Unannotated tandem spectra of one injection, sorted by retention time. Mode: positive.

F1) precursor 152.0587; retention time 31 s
(152.0578 999); (141.0383 103); (136.0420 56); (135.0300 222); (128.9939 49); (116.0527 107); (112.0609 51); (110.0097 64); (95.0609 56); (89.0631 305)
(89.0429 76)

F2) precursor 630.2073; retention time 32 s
(630.2100 999); (541.1133 61); (537.5778 80); (523.9977 61); (515.2115 68); (514.1996 799); (501.9908 58); (491.0812 71); (441.1589 80); (437.1067 61)
(431.1617 154); (348.0646 100); (323.0879 95); (317.1142 68); (308.0250 58); (256.0793 180); (255.0691 73); (209.0097 68); (183.0529 68); (176.9951 58)
(166.0406 61); (152.0726 61)

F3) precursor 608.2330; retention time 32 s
(608.2291 300); (590.2193 159); (492.2163 141); (409.1783 39); (404.1423 136); (403.1369 999); (386.1261 60); (385.1244 191); (287.1253 95); (214.0725 101)
(206.1053 64); (204.0852 56); (186.0789 48); (182.0463 220); (170.0835 58); (168.0675 492); (158.0481 52); (139.0604 72); (138.0559 643); (136.0385 70)
(128.0695 47); (126.0534 62)

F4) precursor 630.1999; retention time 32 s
(630.2068 999); (613.0672 89); (612.2177 131); (515.1964 230); (514.2017 835); (485.0973 99); (461.1291 112); (433.9532 105); (431.1620 273); (424.1163 112)
(403.1294 108); (397.1132 112); (362.0445 102); (309.1117 105); (295.0447 112); (275.0812 85); (273.9441 128); (256.0784 270); (241.9174 82); (188.0096 85)
(174.0377 82); (138.0565 92)

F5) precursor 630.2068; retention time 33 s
(630.2108 999); (586.1309 91); (568.2170 156); (515.2045 253); (514.1992 629); (514.1556 89); (439.0709 110); (436.4130 91); (432.1613 198); (431.1595 287)
(413.1571 128); (404.1356 112); (403.9388 81); (397.1531 261); (323.1292 102); (256.0819 102); (236.2073 110); (228.0920 99); (224.0794 86); (137.0438 117)
(128.0729 86); (125.1082 102)

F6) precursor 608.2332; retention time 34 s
(608.2327 275); (590.2158 243); (492.2245 81); (419.1679 71); (405.1416 50); (404.1340 211); (403.1345 999); (385.1262 206); (367.1148 65); (287.1254 116)
(214.0723 72); (204.0862 78); (200.0566 88); (188.0944 109); (182.0467 328); (170.0806 141); (169.0671 65); (168.0668 430); (140.0383 47); (139.0593 195)
(138.0562 984); (126.0562 81)

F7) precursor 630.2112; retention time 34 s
(630.2136 999); (614.2057 89); (542.1907 130); (516.2051 132); (515.1968 105); (515.0615 95); (514.2028 745); (458.9832 92); (432.1683 122); (431.1567 205)
(414.9132 86); (412.1047 78); (403.1336 76); (324.0558 84); (286.1097 73); (283.0732 95); (256.0831 130); (256.0631 159); (222.0384 78); (210.0767 76)
(196.0931 81); (138.0578 154)

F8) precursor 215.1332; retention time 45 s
(213.0395 87); (211.0053 87); (207.0323 117); (205.9458 179); (203.9760 100); (198.0914 121); (198.0387 71); (197.0887 121); (157.0285 117); (147.1112 75)
(133.0617 108); (116.0719 999); (88.0384 146); (84.0771 79)

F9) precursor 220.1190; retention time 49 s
(220.1194 999); (218.1160 37); (217.1122 35); (209.0717 23); (203.1075 54); (202.1097 354); (201.1245 89); (198.0771 32); (184.0924 179); (176.1179 23)
(174.0572 29); (173.1299 97); (173.0835 25); (157.0836 32); (133.1086 23); (132.1008 182); (131.0740 33); (124.0757 55); (98.0212 57); (90.0562 251)
(87.0840 42); (86.0972 127)

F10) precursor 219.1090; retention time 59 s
(219.1101 710); (217.1043 999); (217.0724 64); (209.0570 49); (202.1130 113); (201.0950 49); (184.0983 138); (178.0667 86); (176.9873 64); (170.1187 45)
(166.0854 60); (164.0726 58); (161.1081 44); (142.0843 62); (132.0987 51); (123.0243 49); (117.0701 62); (113.0590 51); (105.8610 62); (90.0564 348)
(86.0984 118); (85.0661 44)

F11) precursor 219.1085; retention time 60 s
(219.1119 601); (217.1029 999); (213.9729 156); (202.1103 133); (201.1276 82); (193.0714 121); (182.0833 98); (178.0531 113); (173.8375 160); (173.1268 78)
(167.0446 117); (166.0847 109); (156.0610 94); (132.1011 117); (131.0316 117); (129.1015 98); (103.0694 98); (90.0568 265); (86.0970 74); (85.0624 105)

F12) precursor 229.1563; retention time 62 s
(229.1595 999); (212.1518 245); (211.0955 200); (211.0621 173); (204.9724 318); (202.0083 500); (195.1309 200); (173.0784 164); (168.0426 173); (164.0680 182)
(163.1020 309); (152.0779 200)

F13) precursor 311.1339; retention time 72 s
(295.1992 336); (294.1127 232); (293.1135 758); (265.1247 999); (251.0617 207); (247.1384 232); (247.1049 982); (221.1020 396); (220.1198 241); (201.1072 258)
(185.0528 267); (180.0843 241); (179.0781 258); (175.1260 267); (175.0980 310); (155.0800 198); (155.0249 198); (123.0070 250); (119.0345 267); (105.9789 362)
(88.0406 241); (84.0805 232)

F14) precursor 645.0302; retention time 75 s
(598.4937 508); (591.0457 456); (585.9617 315); (553.0062 999); (544.2761 473); (536.9164 368); (517.0400 350); (494.0439 438); (462.7908 368); (403.0532 315)
(386.0557 473); (299.8457 421); (279.1378 438); (202.1199 438); (147.0778 438)

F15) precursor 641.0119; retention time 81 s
(641.0087 821); (635.6431 555); (602.0821 666); (594.8251 377); (593.7120 511); (535.1515 511); (510.3380 843); (509.0898 377); (459.1547 422); (451.0349 444)
(412.8394 999); (366.8581 466); (347.0661 488); (335.1978 577); (332.9398 488); (326.1039 621); (321.0950 355); (301.9991 377); (288.1272 555); (201.0736 533)
(170.9255 533); (155.9406 422)

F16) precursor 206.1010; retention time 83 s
(189.0810 65); (188.0711 999); (170.0586 48); (160.0701 28); (159.0961 54); (149.1353 21); (146.0620 210); (144.0807 37); (143.0764 22); (135.9441 27)
(132.0819 28); (125.0714 33); (118.0651 159); (110.0649 28)

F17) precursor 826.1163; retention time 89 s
(778.5173 56); (768.1902 68); (730.8777 59); (624.0568 68); (623.0355 89); (622.0299 999); (597.9791 56); (579.9911 105); (521.9626 65); (428.7933 70)
(393.9713 54); (331.9571 82); (289.9334 77); (280.0592 51); (232.9267 59); (206.0968 80); (205.1002 143); (205.0590 56); (189.0749 108); (188.0709 168)
(159.0949 68); (146.0562 61)

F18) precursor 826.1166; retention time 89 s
(778.9119 63); (740.6539 81); (730.4039 63); (729.1540 73); (710.4899 111); (631.9546 75); (623.0329 141); (622.0317 999); (565.5782 70); (540.0154 136)
(513.1677 68); (476.0057 70); (456.0025 60); (414.9261 75); (338.8941 60); (337.9039 58); (310.9904 70); (206.0975 55); (205.0947 237); (188.0731 199)
(158.0927 63); (117.0708 60)

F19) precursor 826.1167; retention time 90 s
(748.3026 76); (716.6166 76); (655.5383 62); (624.0372 73); (623.9868 71); (623.0178 64); (622.0338 999); (596.0939 64); (558.0194 116); (533.6498 66)
(512.7880 66); (460.0268 111); (396.9504 64); (379.0328 64); (324.1444 83); (289.9391 64); (205.1014 353); (189.0770 64); (188.0719 154); (185.9560 76)
(171.0629 62); (132.0920 69)

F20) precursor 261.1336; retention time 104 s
(261.1320 999); (257.0622 12); (257.0225 13); (246.0613 16); (245.1182 13); (244.1209 20); (243.1390 12); (222.0326 12); (190.9611 15); (187.0904 14)
(174.0583 12); (171.0858 15); (169.0736 14); (143.9986 16); (132.1034 172); (132.0743 13); (131.0529 12); (120.0822 17); (112.1144 12); (102.0566 14)
(86.0999 65); (84.0460 15)

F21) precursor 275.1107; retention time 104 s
(275.1110 999); (271.1052 35); (257.1714 52); (257.0509 45); (241.1331 50); (234.9404 46); (229.0614 43); (223.0408 31); (214.0694 39); (213.9194 50)
(187.0256 54); (181.1323 56); (173.0843 70); (163.0260 56); (157.0989 33); (129.1005 37); (113.0341 50); (86.0954 70)

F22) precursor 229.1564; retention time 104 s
(229.1552 999); (212.1176 135); (211.1157 70); (195.0835 45); (192.0529 55); (166.0983 58); (157.9900 58); (145.9373 70); (132.0995 45); (125.9020 68)
(121.0192 48); (117.0723 85); (116.9348 68); (116.0716 734); (114.9718 45); (96.9928 40); (86.0971 516)

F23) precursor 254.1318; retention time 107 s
(240.1490 31); (239.1488 999); (235.1237 89); (207.1236 151); (207.0418 31); (195.1178 41); (177.1133 68); (167.9545 41); (151.0999 58); (148.0664 33)
(147.0665 68); (142.0949 42); (133.0872 563); (131.0692 100); (121.0867 234); (119.0701 34); (109.0452 35); (104.0433 52); (103.0412 447); (89.0601 572)
(88.0396 33); (87.0478 56)

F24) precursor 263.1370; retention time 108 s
(263.1363 272); (261.1315 999); (261.0824 21)

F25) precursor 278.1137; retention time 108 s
(278.1111 293); (276.1155 999); (273.0177 88); (260.0955 75); (247.1443 88); (218.1108 68); (217.1152 163); (207.0649 78); (200.9187 91); (189.0270 124)
(168.0871 104); (166.0888 78); (146.0519 117); (138.1312 98); (136.0664 98); (131.9766 78); (131.0511 124); (130.0983 78); (129.0686 120); (120.0825 91)
(114.0642 68); (84.0811 88)

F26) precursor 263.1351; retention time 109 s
(263.1361 282); (261.1311 999)

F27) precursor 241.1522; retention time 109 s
(239.1485 145); (196.1253 80); (194.9245 46); (178.1167 229); (177.1240 46); (176.9312 34); (152.0931 46); (151.1001 98); (139.0539 55); (135.0921 80)
(134.0905 385); (133.0851 382); (133.0599 33); (108.0745 39); (107.0743 59); (91.0751 28); (90.0639 566); (89.0603 999)

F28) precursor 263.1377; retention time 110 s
(263.1369 290); (261.1313 999)

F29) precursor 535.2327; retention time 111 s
(517.1472 72); (516.7112 72); (499.9421 49); (458.8333 57); (451.1234 63); (445.1091 61); (418.7409 80); (400.0564 59); (349.0539 61); (331.1222 53)
(298.0949 121); (297.0943 999); (281.0978 51); (261.1317 146); (255.1118 61); (237.0860 51); (233.9157 64); (209.0767 63); (195.0632 53); (147.0742 49)
(141.1068 68); (136.0771 45)

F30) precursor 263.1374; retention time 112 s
(263.1366 275); (261.1316 999); (241.1718 24)

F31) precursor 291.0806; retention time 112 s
(291.0792 267); (289.0910 999); (256.1110 68); (237.0524 59); (231.0864 97); (231.0527 56); (228.0693 68); (226.0486 61); (221.9673 72); (218.0556 63)
(203.0602 136); (198.0604 75); (195.0555 149); (189.1245 68); (186.0698 66); (181.0597 56); (178.9985 59); (174.0008 81); (134.0499 75); (115.0076 75)
(103.0555 66); (100.8514 192)

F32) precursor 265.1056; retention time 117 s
(265.1058 999); (261.0573 69); (256.9316 91); (254.0339 44); (248.0912 88); (243.0833 91); (239.1461 44); (237.9580 99); (214.1002 55); (208.0433 91)
(188.0357 52); (176.1358 52); (156.0772 66); (127.0763 94); (118.0872 47); (95.0854 63); (88.0411 83); (84.0427 63)

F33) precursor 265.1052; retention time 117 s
(265.1060 999); (263.1500 96); (262.1472 162); (254.0272 108); (247.0940 54); (240.0341 147); (228.8887 69); (223.0483 66); (221.0533 84); (213.1143 111)
(208.1088 60); (205.1267 54); (202.9300 72); (197.0612 69); (193.1185 63); (190.0966 48); (186.0195 66); (175.0100 78); (165.0693 66); (127.0563 72)
(123.0741 60); (86.0975 99)

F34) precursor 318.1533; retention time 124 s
(318.1500 999); (300.2561 51); (300.0977 47); (288.8954 43); (285.0975 34); (280.1326 44); (272.1117 56); (270.1266 35); (262.1530 43); (237.1508 38)
(231.0879 45); (196.0423 41); (189.0396 34); (187.1067 60); (169.1034 39); (167.0887 36); (162.0961 35); (147.1099 45); (129.1025 36); (119.0837 54)
(108.0890 34); (87.0503 53)

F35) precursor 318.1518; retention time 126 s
(318.1526 999); (316.1703 97); (316.1333 44); (286.1123 37); (253.1636 30); (243.0798 42); (229.1514 34); (221.0923 30); (215.0876 45); (203.0893 36)
(188.0695 36); (175.9888 31); (170.0579 34); (159.0902 36); (159.0703 57); (158.0688 30); (156.1228 37); (140.0917 36); (128.0727 32); (116.0725 54)
(103.0588 35); (86.0981 118)

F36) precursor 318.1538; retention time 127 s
(318.1499 999); (316.2163 75); (316.1212 69); (286.1491 95); (285.0854 120); (271.1123 77); (265.1437 53); (245.0927 103); (237.1014 63); (219.0784 55)
(213.0381 55); (201.1100 97); (199.1760 111); (199.0428 61); (181.0746 53); (173.1235 77); (166.0615 65); (157.0975 67); (146.0608 77); (142.0615 61)
(137.0621 105); (86.0970 124)

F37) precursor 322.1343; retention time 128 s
(322.1346 804); (320.1404 999); (320.1088 476); (307.1166 273); (302.1189 211); (277.0956 468); (272.1751 211); (259.0472 218); (247.1313 203); (230.9858 187)
(228.1521 242); (219.0985 203); (208.0519 203); (189.0516 351); (181.0968 921); (176.0667 218); (173.0733 218); (164.0700 164); (154.0104 187); (145.0166 250)
(86.0963 257); (84.0422 156)

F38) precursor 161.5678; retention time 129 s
(149.0492 62); (148.0585 709); (145.0176 264); (143.9159 120); (139.0546 999); (137.0121 135); (135.0511 366); (126.0444 829); (125.9447 88); (125.0366 103)
(121.0240 100); (117.0402 226); (113.0365 220); (108.0344 88); (100.9917 182); (94.1319 114)

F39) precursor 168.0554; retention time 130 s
(168.0556 999); (160.9888 44); (152.9837 21); (149.0601 35); (148.0565 53); (145.0143 32); (141.0147 33); (139.0539 167); (135.0476 41); (133.0301 23)
(132.9592 49); (132.0300 29); (126.9968 39); (126.9729 41); (126.0444 131); (112.0153 49); (94.8890 76); (91.0247 43); (84.9602 93)

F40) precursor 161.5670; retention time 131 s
(148.0573 999); (146.0236 60); (145.0176 191); (143.0088 87); (141.8215 109); (139.0526 644); (138.9077 109); (135.0502 150); (134.0425 119); (126.0443 467)
(124.9965 65); (119.0012 162); (117.0410 157); (116.9739 58); (113.0381 518); (112.9892 77); (100.9891 48); (98.9786 60)

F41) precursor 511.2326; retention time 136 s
(511.2386 999); (509.1593 150); (508.7427 79); (508.1510 67); (501.7228 100); (491.2283 67); (488.2001 93); (450.1018 67); (415.2565 74); (349.2235 69)
(349.1794 150); (330.1202 88); (302.1378 79); (289.1438 86); (250.1259 81); (230.1071 98); (206.0818 64); (189.0844 95); (185.1312 95); (185.0579 74)
(127.0878 91); (124.0063 64)

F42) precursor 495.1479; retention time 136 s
(495.1480 999); (493.2469 65); (493.2075 61); (475.2116 61); (376.2256 74); (376.1968 74); (375.2027 178); (311.1565 66); (290.1576 57); (281.1146 56)
(237.0844 66); (231.8646 59); (224.9941 54); (189.0883 61); (165.1020 52); (156.0772 56); (147.0815 70); (143.0834 66); (142.9333 57); (132.1039 83)
(129.0720 56); (126.0662 59)

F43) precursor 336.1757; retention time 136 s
(336.1722 999); (334.2825 284); (317.1342 272); (316.1360 386); (305.1222 261); (293.0884 284); (277.1283 261); (265.0864 374); (251.0748 397); (240.0945 318)
(221.2708 465); (219.0944 306); (212.7903 261); (207.1217 340); (206.1557 374); (195.0862 261); (189.0839 295); (189.0652 318); (183.0426 363); (170.9918 318)
(157.0986 431); (87.0527 306)

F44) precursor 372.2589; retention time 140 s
(372.2584 779); (355.9514 61); (331.1019 51); (329.8708 44); (328.2011 153); (327.2024 999); (270.2826 70); (253.1391 44); (251.9288 55); (251.1457 44)
(239.1486 109); (226.0339 47); (214.0715 44); (179.1073 50); (173.1257 47); (169.2029 72); (137.0716 51); (133.0868 246); (121.1039 69); (104.0537 45)
(89.0606 142); (84.0430 48)

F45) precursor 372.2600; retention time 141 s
(372.2598 843); (370.2042 47); (355.2246 35); (352.1658 47); (351.1635 35); (328.7277 53); (328.2054 137); (327.2041 999); (251.0797 37); (247.9323 38)
(239.1464 40); (216.1357 36); (195.1198 62); (195.0599 55); (193.0629 77); (185.0504 36); (177.1122 109); (175.0490 35); (157.0680 35); (133.0869 156)
(128.0701 37); (89.0600 69)

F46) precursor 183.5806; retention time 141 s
(181.0385 140); (179.9580 29); (163.0286 287); (161.0655 999); (160.9960 31); (159.9741 40); (152.0600 30); (149.0417 32); (148.0571 138); (145.0165 142)
(144.9593 45); (141.9570 67); (139.0536 328); (137.0224 34); (135.0483 35); (126.0461 220); (126.0199 33); (124.9933 30); (119.0034 44); (104.0310 32)
(100.9922 29); (97.9687 97)

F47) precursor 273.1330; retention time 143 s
(273.1307 999); (259.9718 47); (257.0865 49); (252.0423 49); (244.1317 55); (242.1882 53); (233.0034 57); (227.0436 49); (183.1389 55); (183.0679 47)
(173.0009 83); (170.9583 73); (142.0517 51); (141.1038 67); (140.0500 51); (134.0226 45); (129.1024 49); (119.0098 53); (110.0726 105); (102.0564 73)
(101.0928 57); (84.0795 49)

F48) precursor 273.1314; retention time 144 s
(273.1292 999); (271.0355 61); (258.1702 132); (255.1228 71); (251.2060 66); (242.0310 71); (240.1330 81); (228.0522 68); (222.1164 51); (214.0170 93)
(213.2060 73); (208.1067 56); (192.1371 54); (184.0356 66); (169.0187 56); (145.0974 76); (139.0896 59); (123.0399 59); (117.0521 71); (108.0504 64)
(91.0567 61); (84.0763 95)

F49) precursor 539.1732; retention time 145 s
(539.1723 999); (537.2405 43); (537.1852 71); (536.2332 51); (522.2412 31); (459.3012 32); (439.2377 32); (437.2421 64); (420.2365 39); (419.2239 135)
(407.2011 36); (407.0904 30); (401.0935 31); (377.1227 31); (354.0009 33); (302.1422 29); (287.1750 30); (267.0746 44); (231.1170 29); (215.1157 29)
(85.0773 31); (84.0805 31)

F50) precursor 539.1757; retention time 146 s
(539.1746 999); (537.1617 31); (536.2375 24); (521.2798 24); (519.1960 32); (455.4475 33); (437.2293 81); (430.0110 28); (419.2258 190); (414.1194 24)
(406.0870 34); (389.0633 28); (380.1313 24); (360.4100 26); (332.1297 27); (301.1533 24); (295.0848 44); (239.0963 24); (233.1508 28); (153.0314 25)
(133.0895 24); (122.0656 24)

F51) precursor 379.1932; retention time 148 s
(379.1961 999); (377.1970 118); (377.1287 239); (370.1644 114); (335.8065 118); (333.1792 91); (323.0860 138); (320.0904 114); (319.1327 178); (301.0868 108)
(292.1111 111); (284.1291 94); (268.0279 104); (263.1305 91); (255.0500 98); (233.1680 114); (231.1306 87); (219.0792 94); (216.0714 148); (203.1274 98)
(201.1305 128); (137.0842 87)

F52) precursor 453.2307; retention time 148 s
(453.2282 999); (451.2148 186); (451.1587 96); (450.9892 133); (450.2346 136); (445.2133 204); (443.7249 118); (434.1311 127); (409.1707 232); (393.2260 96)
(365.1538 213); (360.1668 96); (278.1003 105); (273.0543 118); (255.0953 121); (241.0985 108); (211.0671 102); (178.0165 105); (147.1138 96); (145.0628 99)
(130.0889 93); (110.0706 96)

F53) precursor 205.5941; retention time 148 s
(203.9572 36); (195.0858 31); (190.0486 36); (189.0403 181); (189.0074 30); (187.0265 106); (183.0793 999); (182.0721 69); (182.0428 50); (181.0382 111)
(174.0752 56); (171.0392 31); (163.0285 285); (162.0612 38); (161.0664 615); (148.0575 45); (145.0168 144); (139.0530 156); (135.0488 45); (126.0466 91)
(114.9226 51); (108.0427 31)

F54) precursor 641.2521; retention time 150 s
(373.2299 31); (372.2314 208); (371.2277 999); (327.2039 27); (283.1755 21); (271.0316 112); (221.1391 30); (177.1125 100); (156.0118 112); (134.0914 20)
(133.0869 231); (89.0602 192)

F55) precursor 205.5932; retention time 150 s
(200.9190 52); (196.0888 40); (189.0434 172); (187.1290 41); (185.0737 48); (183.0792 999); (181.0388 82); (174.0732 94); (167.0179 50); (163.0287 408)
(162.0671 109); (161.0658 884); (161.0152 63); (153.0677 38); (152.0638 68); (148.0557 233); (145.0171 371); (140.0550 74); (139.0518 612); (135.1131 42)
(106.8547 72); (100.9910 64)

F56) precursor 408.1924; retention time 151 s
(408.1926 999); (350.1875 66); (349.1839 552)

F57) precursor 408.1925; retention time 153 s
(408.1933 999); (350.1863 112); (349.1851 605); (305.1547 28)

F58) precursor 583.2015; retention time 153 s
(583.1999 999); (539.5186 30); (527.1967 31); (512.6663 29); (483.2766 76); (481.2562 70); (465.2495 27); (463.2506 76); (460.0407 27); (434.0079 29)
(430.1003 31); (329.1204 31); (327.1342 29); (313.1590 34); (304.1385 28); (303.1561 34); (278.0914 44); (271.0327 27); (227.1142 31); (203.0583 27)
(138.0936 31); (133.0914 36)

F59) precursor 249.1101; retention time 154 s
(249.1098 999); (217.0747 41); (213.1423 31); (211.1176 53); (184.0685 44); (182.1295 38); (179.1010 38); (175.0302 40); (172.0746 37); (139.0723 33)
(131.0763 59); (125.0957 38); (120.0802 68); (116.0728 46)

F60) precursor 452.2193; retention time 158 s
(452.2189 999); (394.2126 72); (393.2104 556)

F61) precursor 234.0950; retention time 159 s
(234.0930 999); (221.0745 55); (213.0778 62); (207.0552 74); (205.0941 188); (205.0155 111); (196.0859 103); (183.0741 166); (181.0607 47); (178.9978 117)
(175.0810 63); (168.0551 139); (163.0262 112); (161.0651 44); (160.0471 47); (156.0629 63); (147.0382 114); (139.0528 78); (126.0464 52); (89.0594 73)
(83.0486 43); (75.0642 41)

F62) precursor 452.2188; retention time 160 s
(452.2178 999); (395.2166 32); (394.2137 96); (393.2089 681)

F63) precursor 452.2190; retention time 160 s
(452.2169 999); (444.2241 30); (437.2608 25); (395.2162 22); (394.2184 63); (393.2102 574); (380.8966 28); (170.9687 28); (163.1191 25); (106.0465 22)
(86.0986 28)

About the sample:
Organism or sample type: Homo sapiens
Acquired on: maXis
Study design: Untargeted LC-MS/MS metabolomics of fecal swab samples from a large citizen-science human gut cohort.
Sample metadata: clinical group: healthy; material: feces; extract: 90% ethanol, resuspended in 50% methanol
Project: AmericanGut3K dataset
Tags: Fecal
Repository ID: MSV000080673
